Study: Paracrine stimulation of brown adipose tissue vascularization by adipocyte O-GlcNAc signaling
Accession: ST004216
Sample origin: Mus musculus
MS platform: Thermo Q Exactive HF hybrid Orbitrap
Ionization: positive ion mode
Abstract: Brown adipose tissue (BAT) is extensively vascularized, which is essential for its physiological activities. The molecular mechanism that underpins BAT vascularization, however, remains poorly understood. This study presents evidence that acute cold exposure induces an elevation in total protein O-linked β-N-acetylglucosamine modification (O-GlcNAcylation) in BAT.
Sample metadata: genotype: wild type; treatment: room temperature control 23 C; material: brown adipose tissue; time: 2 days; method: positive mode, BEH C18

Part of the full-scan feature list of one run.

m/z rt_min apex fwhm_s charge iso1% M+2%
194.1179 0.70 1.5e6 3 - - -
254.1249 0.70 1.1e6 2 - - -
188.1158 0.70 1.0e6 3 - - -
199.0465 0.70 9.6e5 4 - - -
174.1604 0.70 9.5e5 2 - - -
177.9926 0.70 8.1e5 6 - - -
267.0588 0.70 7.9e5 6 - - -
85.0285 0.70 7.7e5 5 - - -
233.1134 0.70 7.7e5 2 - - -
181.1080 0.70 7.2e5 2 - - -
457.1691 0.70 7.1e5 3 - - -
291.0701 0.70 5.7e5 5 - - -
464.0817 0.70 5.4e5 3 - - -
192.0870 0.70 5.2e5 3 - - -
262.0605 0.70 4.5e5 3 - - -
179.1288 0.70 4.5e5 4 - - -
224.1284 0.70 4.4e5 2 - - -
236.0183 0.70 4.4e5 6 - - -
219.1342 0.70 4.4e5 4 - - -
277.1218 0.70 4.0e5 3 - - -
273.0843 0.70 3.6e5 3 - - -
329.1377 0.70 3.3e5 2 - - -
150.0546 0.70 3.2e5 5 - - -
308.0911 0.70 2.9e5 3 - - -
307.1223 0.71 4.0e6 3 1 16 -
243.1011 0.71 3.0e6 3 - - -
326.0295 0.71 1.2e6 6 - - -
205.9876 0.71 4.4e5 6 - - -
250.1287 0.71 4.2e5 3 - - -
260.1969 0.72 8.2e5 3 - - -
208.1335 0.72 5.3e5 3 - - -
207.6395 0.72 2.9e5 4 - - -
123.0444 0.73 4.3e6 3 1 7 -
140.0684 0.73 3.1e6 4 - - -
119.0493 0.73 2.7e6 3 1 8 -
147.0443 0.73 2.4e6 3 1 12 -
270.9808 0.73 1.8e6 5 - - -
307.0959 0.73 1.7e6 3 - - -
318.1197 0.73 1.7e6 4 1 13 -
307.0439 0.73 9.8e5 7 - - -
91.0544 0.73 9.4e5 3 - - -
95.0493 0.73 7.4e5 4 - - -
271.9886 0.73 6.7e5 5 - - -
312.1111 0.73 6.1e5 4 - - -
278.0554 0.73 5.7e5 3 - - -
164.0225 0.73 5.1e5 6 - - -
121.0650 0.73 4.1e5 3 - - -
450.1622 0.73 3.8e5 3 - - -
222.0545 0.73 3.6e5 5 - - -
310.1761 0.73 3.6e5 3 - - -
395.9956 0.73 3.6e5 5 - - -
128.5119 0.73 3.6e5 4 - - -
122.0967 0.73 3.5e5 3 - - -
204.0634 0.73 3.4e5 4 - - -
256.0164 0.73 3.3e5 5 - - -
110.0351 0.73 3.2e5 6 - - -
281.0955 0.73 3.0e5 3 - - -
273.9890 0.73 2.9e5 5 - - -
104.0530 0.74 4.5e6 4 1 5 -
175.0020 0.74 2.2e6 4 1 9 -
156.0423 0.74 2.0e6 3 - - -
159.0280 0.74 1.7e6 4 1 9 -
239.0214 0.74 1.5e6 6 - - -
151.0581 0.74 7.6e5 4 - - -
156.0363 0.74 7.0e5 5 - - -
174.5357 0.74 5.0e5 6 - - -
286.0969 0.74 4.1e5 4 - - -
275.0731 0.74 4.1e5 3 - - -
137.5172 0.74 3.9e5 5 - - -
172.0405 0.74 3.7e5 4 - - -
218.5437 0.74 3.3e5 6 - - -
151.0559 0.74 2.9e5 4 - - -
242.0276 0.74 2.8e5 3 - - -
141.9588 0.75 2.7e6 3 1 5 -
209.0603 0.75 1.1e6 6 - - -
241.0219 0.75 4.1e5 6 - - -
269.0545 0.75 3.5e5 5 - - -
136.4982 0.75 3.1e5 4 - - -
192.9797 0.76 3.1e6 6 - - -
112.0283 0.76 1.6e6 6 - - -
262.1649 0.76 5.7e5 4 - - -
154.0380 0.76 5.6e5 6 - - -
196.9756 0.76 5.0e5 5 - - -
121.0146 0.76 4.6e5 5 - - -
115.9557 0.76 3.3e5 8 - - -
191.9718 0.77 3.6e6 9 1 2 -
175.0020 0.77 3.3e6 4 1 6 6
159.0280 0.77 2.3e6 4 1 6 21
177.0072 0.77 1.1e6 6 - - -
194.9801 0.77 1.1e6 6 - - -
163.0184 0.77 6.1e5 6 - - -
145.9663 0.77 4.8e5 8 - - -
95.5231 0.77 3.6e5 7 - - -
295.0662 0.77 5.3e5 7 - - -
182.9854 0.79 1.3e6 9 - - -
73.0649 0.79 1.3e6 15 - - -
97.9689 0.79 9.1e5 8 - - -
125.9864 0.79 7.1e5 9 - - -
158.9980 0.79 3.2e5 7 - - -
90.5260 0.79 2.8e5 8 - - -
141.9588 0.80 4.9e6 6 1 3 18
113.9639 0.80 2.3e6 4 - - -
128.9509 0.80 2.0e6 4 - - -
184.9858 0.80 1.1e6 9 - - -
116.9721 0.80 5.7e5 8 - - -
210.9599 0.80 5.6e5 9 - - -
125.0390 0.80 4.0e5 8 - - -
110.0089 0.80 3.2e5 8 - - -
326.1081 0.81 1.8e6 3 1 13 -
290.0871 0.81 4.6e5 4 - - -
308.0976 0.81 4.5e5 4 - - -
348.0901 0.81 4.1e5 3 - - -
140.9619 0.81 4.0e5 8 - - -
139.9634 0.81 3.3e5 9 - - -
128.9873 0.81 3.1e5 8 - - -
186.9812 0.82 4.3e5 9 - - -
145.9546 0.82 3.8e5 9 - - -
113.9638 0.83 2.2e6 4 - - -
126.9716 0.83 1.2e6 8 - - -
142.9666 0.83 1.0e6 8 - - -
178.0712 0.84 1.5e6 4 1 7 -
114.9717 0.84 1.4e6 8 - - -
310.1131 0.84 1.0e6 11 - - -
260.0530 0.84 8.1e5 4 - - -
98.9615 0.84 4.3e5 9 - - -
161.9697 0.84 3.0e5 8 - - -
128.9509 0.85 2.6e6 3 1 2 -
96.9611 0.85 1.1e6 8 - - -
159.9694 0.85 9.8e5 8 - - -
170.9819 0.85 7.7e5 8 - - -
121.0078 0.85 2.9e5 11 - - -
173.9777 0.85 2.8e5 9 - - -
98.9842 0.87 1.6e6 3 - - -
160.1333 0.87 1.5e6 7 - - -
190.9878 0.87 6.5e5 7 - - -
158.9615 0.87 5.8e5 7 - - -
318.0583 0.87 3.6e5 7 - - -
163.9767 0.88 1.5e6 8 - - -
84.9598 0.88 9.1e5 9 - - -
149.9612 0.88 8.0e5 8 - - -
274.0920 0.88 3.5e5 10 - - -
244.0927 0.88 3.3e5 4 - - -
335.0735 0.88 1.6e6 4 1 11 -
332.0739 0.88 3.7e5 5 - - -
277.1028 0.88 3.5e5 3 - - -
259.0937 0.88 3.1e5 2 - - -
248.1128 0.88 3.1e5 9 - - -
243.9430 0.88 2.8e5 3 - - -
127.0390 0.89 3.0e6 2 1 11 -
225.0159 0.89 3.0e6 2 - - -
193.9302 0.89 1.0e6 9 - - -
397.1004 0.89 4.1e5 2 - - -
362.0844 0.89 3.0e5 4 - - -
338.0762 0.89 2.9e5 4 - - -
313.9482 0.89 2.8e5 3 - - -
198.0432 0.90 1.3e6 3 - - -
224.9484 0.90 1.0e6 6 - - -
219.0976 0.90 5.4e5 3 - - -
238.9275 0.90 5.2e5 6 - - -
157.0108 0.90 3.8e5 4 - - -
279.0473 0.90 3.3e5 4 - - -
368.0407 0.91 3.1e6 4 1 10 4
120.9663 0.91 1.1e6 8 - - -
535.0830 0.91 5.4e5 3 - - -
291.9067 0.91 4.5e5 5 - - -
191.0317 0.91 4.2e5 5 - - -
290.8988 0.91 3.2e5 5 - - -
521.0672 0.92 3.3e6 4 1 14 5
219.0053 0.92 2.3e6 4 1 9 -
283.0187 0.92 2.1e6 5 1 8 -
298.9926 0.92 9.6e5 5 - - -
378.1157 0.92 9.0e5 4 1 12 -
359.0136 0.92 7.8e5 4 - - -
338.0302 0.92 7.7e5 4 - - -
509.9027 0.92 7.5e5 6 1 42 -
348.8569 0.92 6.3e5 6 - - -
341.0030 0.92 4.5e5 4 - - -
85.0285 0.92 4.2e5 9 - - -
533.0673 0.92 4.1e5 4 - - -
198.9654 0.92 3.9e5 4 - - -
303.0472 0.92 3.4e5 4 - - -
146.0813 0.92 3.4e5 4 - - -
141.0547 0.92 2.9e5 5 - - -
237.0158 0.93 2.0e6 4 1 7 -
273.0368 0.93 1.9e6 4 1 7 -
445.8263 0.93 1.9e6 5 1 30 -
503.0565 0.93 9.9e5 3 1 16 -
347.8491 0.93 9.3e5 5 - - -
140.9948 0.93 7.3e5 4 - - -
116.9948 0.93 5.2e5 4 - - -
641.7803 0.93 4.0e5 4 - - -
543.8041 0.93 3.8e5 4 - - -
255.0263 0.93 3.6e5 4 - - -
430.8616 0.93 3.5e5 4 - - -
416.8728 0.93 3.1e5 5 - - -
607.8796 0.93 3.0e5 4 - - -
195.9306 0.93 2.8e5 7 - - -
145.0496 0.94 7.9e5 7 - - -
267.8829 0.94 5.4e5 5 - - -
99.9883 0.94 4.0e5 5 - - -
283.2631 0.94 3.9e5 110 1 26 -
222.1125 0.94 3.5e5 3 - - -
292.1025 0.94 3.2e5 13 - - -
252.9185 0.94 3.0e5 6 - - -
224.1282 0.95 2.0e6 3 1 11 -
73.0649 0.95 1.3e6 5 - - -
212.0588 0.95 1.2e6 4 - - -
324.0589 0.95 1.1e6 3 - - -
173.0211 0.95 9.3e5 6 - - -
281.8985 0.95 6.3e5 6 - - -
97.0286 0.95 6.1e5 8 - - -
136.0619 0.95 5.1e5 3 - - -
332.5616 0.95 5.0e5 2 - - -
295.8777 0.95 4.6e5 5 - - -
201.9326 0.95 4.5e5 6 - - -
118.0500 0.95 4.0e5 3 - - -
349.0672 0.95 3.4e5 2 - - -
176.1282 0.95 3.3e5 3 - - -
249.8724 0.95 3.1e5 6 - - -
441.1108 0.95 2.8e5 3 - - -
383.0848 0.96 2.7e6 4 1 14 -
229.9273 0.96 1.3e6 6 - - -
185.0307 0.96 1.2e6 3 - - -
215.9117 0.96 8.1e5 6 - - -
221.0591 0.96 6.0e5 2 - - -
267.0124 0.96 5.6e5 3 - - -
199.0463 0.96 5.0e5 3 - - -
189.0871 0.96 3.3e5 3 - - -
250.8802 0.96 3.1e5 7 - - -
197.9013 0.96 3.0e5 6 - - -
198.9091 0.96 2.9e5 7 - - -
410.0879 0.97 7.6e5 7 1 23 -
442.1110 0.97 6.5e5 9 1 15 -
215.9481 0.97 5.6e5 6 - - -
411.9252 0.97 2.9e5 8 - - -
165.0548 0.97 2.9e6 3 - - -
397.0753 0.97 2.6e6 3 1 12 -
138.0429 0.97 2.2e6 2 - - -
102.1278 0.97 1.4e6 3 - - -
259.0937 0.97 1.4e6 3 - - -
273.0841 0.97 1.0e6 3 - - -
284.0529 0.97 6.9e5 5 - - -
235.0227 0.97 6.7e5 3 - - -
229.1547 0.97 5.5e5 4 - - -
79.0415 0.97 3.2e5 3 - - -
280.1389 0.98 1.9e6 4 1 14 -
318.1195 0.98 6.3e5 5 1 15 -
286.0967 0.98 5.4e5 3 - - -
231.0976 0.98 5.0e5 3 - - -
150.0620 0.98 3.9e5 3 - - -
287.9327 0.98 3.6e5 4 - - -
176.0919 0.98 3.5e5 3 - - -
437.8812 0.98 3.5e5 3 - - -
154.0441 0.99 4.6e6 3 - - -
151.0618 0.99 3.5e6 3 1 6 3
104.0529 0.99 3.2e6 3 1 5 4
152.0543 0.99 3.1e6 3 1 4 -
190.9639 0.99 1.2e6 3 - - -
189.9561 0.99 1.0e6 3 - - -
262.1284 0.99 1.0e6 4 - - -
331.9589 0.99 9.8e5 3 - - -
339.9040 0.99 9.5e5 3 - - -
242.9352 0.99 7.5e5 3 - - -
226.9629 0.99 7.0e5 3 - - -
233.1133 0.99 6.7e5 3 - - -
302.0634 0.99 5.3e5 6 - - -
220.0817 0.99 5.2e5 3 - - -
250.1285 0.99 5.0e5 5 - - -
153.0365 0.99 4.7e5 2 - - -
161.9611 0.99 3.8e5 3 - - -
112.9999 1.00 4.6e6 2 - - -
233.9822 1.00 2.2e6 3 - - -
248.1494 1.00 2.1e6 7 1 12 -
73.0649 1.00 1.5e6 5 - - -
174.9916 1.00 1.1e6 3 - - -
207.9667 1.00 7.2e5 3 - - -
241.9274 1.00 6.8e5 4 - - -
277.0584 1.00 5.8e5 3 - - -
241.1548 1.00 5.6e5 7 - - -
262.1649 1.00 5.1e5 8 - - -
251.0176 1.00 4.9e5 6 - - -
221.9822 1.00 4.8e5 3 - - -
205.9875 1.00 4.6e5 2 - - -
205.0289 1.00 4.6e5 2 - - -
192.9644 1.00 4.0e5 3 - - -
259.9378 1.00 3.3e5 4 - - -
165.0549 1.01 4.5e6 6 1 9 -
136.0760 1.01 3.5e6 7 1 9 -
141.9588 1.01 1.9e6 7 - - -
154.0379 1.01 1.5e6 5 1 6 -
123.0444 1.01 1.4e6 9 1 7 -
193.0684 1.01 8.4e5 2 2 12 -
119.0493 1.01 7.6e5 9 - - -
147.0443 1.01 7.0e5 9 - - -
182.9854 1.01 4.6e5 5 - - -
97.9689 1.01 3.3e5 7 - - -
91.0544 1.01 3.1e5 10 - - -
170.0656 1.01 3.0e5 2 - - -
155.0105 1.02 2.3e6 2 1 3 -
234.0974 1.02 1.1e6 3 1 12 -
113.9639 1.02 9.0e5 6 - - -
110.0351 1.02 6.7e5 5 - - -
155.0450 1.02 4.0e5 4 - - -
194.1180 1.03 1.1e6 4 - - -
312.1112 1.03 8.8e5 5 1 13 -
208.0641 1.03 6.1e5 9 - - -
187.0369 1.03 4.7e5 5 - - -
94.0653 1.04 3.8e5 5 - - -
336.0843 1.04 3.6e5 4 - - -
308.0814 1.05 2.6e6 3 2 20 -
73.0649 1.05 1.4e6 14 1 6 -
213.1237 1.05 6.4e5 7 1 14 -
290.1348 1.05 4.1e5 3 - - -
200.0686 1.05 3.6e5 3 - - -
613.1594 1.06 4.0e6 3 1 21 7
245.0770 1.06 2.4e6 6 1 10 -
267.0589 1.06 4.8e5 6 - - -
351.5275 1.06 2.9e5 3 2 29 -
148.0429 1.07 8.2e5 5 1 4 -
166.0535 1.07 5.0e5 5 - - -
314.1459 1.07 4.2e5 7 1 12 -
130.0500 1.08 1.7e6 2 - - -
450.1624 1.08 2.8e5 6 1 26 -
118.0864 1.10 3.7e6 17 - - -
204.0634 1.10 4.3e5 7 - - -
87.0442 1.11 4.5e5 12 - - -
84.0445 1.11 4.2e5 6 - - -
132.1020 1.13 3.0e6 2 - - -
162.0763 1.13 3.8e5 4 - - -
172.9567 1.14 5.9e5 12 - - -
74.0602 1.14 4.1e5 15 - - -
149.9406 1.14 3.2e5 10 - - -
180.9590 1.14 3.0e5 9 - - -
86.0965 1.15 2.4e6 2 - - -
131.9301 1.15 9.4e5 12 - - -
190.0713 1.16 2.4e6 4 1 7 -
235.1290 1.16 4.8e5 4 1 13 -
172.0607 1.16 3.5e5 4 - - -
212.0532 1.16 3.1e5 4 - - -
133.9270 1.17 3.3e5 13 - - -
321.1656 1.18 3.6e5 4 1 15 -
132.0774 1.24 3.0e5 9 - - -
229.9275 1.25 3.1e5 18 - - -
325.0431 1.26 2.0e6 10 1 10 -
193.9303 1.26 3.6e5 20 - - -
128.9510 1.27 2.1e6 29 - - -
163.9768 1.28 2.0e6 20 - - -
84.9598 1.30 1.1e6 13 - - -
116.9721 1.30 5.3e5 11 - - -
89.1154 1.30 4.6e6 2 - - -
149.9612 1.31 1.0e6 14 - - -
182.9854 1.31 9.0e5 9 - - -
143.9592 1.31 7.9e5 9 - - -
126.9717 1.32 9.8e5 13 - - -
291.9512 1.32 5.6e5 13 - - -
152.0569 1.32 5.2e5 18 - - -
184.9858 1.33 8.4e5 17 - - -
154.0477 1.33 3.7e5 5 - - -
73.0649 1.34 1.2e6 25 - - -
90.0551 1.34 7.3e5 7 - - -
263.1603 1.34 3.0e5 4 - - -
90.1188 1.35 3.8e5 17 - - -
118.0864 1.36 2.1e6 3 - - -
133.0992 1.36 9.0e5 5 1 9 -
268.1041 1.36 3.9e5 11 - - -
154.0840 1.37 3.3e5 10 - - -
201.0526 1.40 1.4e6 3 - - -
233.1134 1.41 4.9e5 6 - - -
332.1469 1.42 4.1e5 9 1 16 -
96.9611 1.43 9.7e5 25 - - -
125.9865 1.43 4.8e5 123 - - -
87.0999 1.44 1.9e6 12 - - -
201.0526 1.44 1.6e6 5 - - -
84.9599 1.44 1.1e6 6 - - -
182.9855 1.44 1.0e6 8 - - -
141.9588 1.47 4.8e6 18 - - -
142.9666 1.47 9.5e5 25 - - -
184.9858 1.48 8.3e5 3 - - -
257.2476 1.48 4.2e5 111 - - -
89.1154 1.49 4.5e6 4 - - -
242.9826 1.49 3.0e5 5 - - -
98.9843 1.49 4.4e6 5 - - -
84.9598 1.50 9.2e5 3 - - -
163.9768 1.51 1.3e6 3 - - -
143.9592 1.51 9.4e5 15 - - -
176.0378 1.51 8.6e5 7 1 7 -
97.0285 1.51 4.5e5 5 - - -
284.0989 1.51 3.9e5 8 1 12 -
141.9588 1.52 4.7e6 4 - - -
136.1243 1.52 2.2e6 6 - - -
136.1243 1.54 1.9e6 2 - - -
537.1699 1.55 6.2e5 6 1 27 -
138.0430 1.55 5.3e5 9 - - -
223.5231 1.55 3.5e5 11 - - -
400.1828 1.55 3.1e5 10 1 17 -
697.1016 1.56 1.3e6 8 1 23 6
375.5101 1.56 9.6e5 8 2 32 -
447.9717 1.56 9.5e5 10 1 21 -
480.1496 1.56 6.0e5 9 1 18 -
617.1353 1.56 3.1e5 6 1 27 -
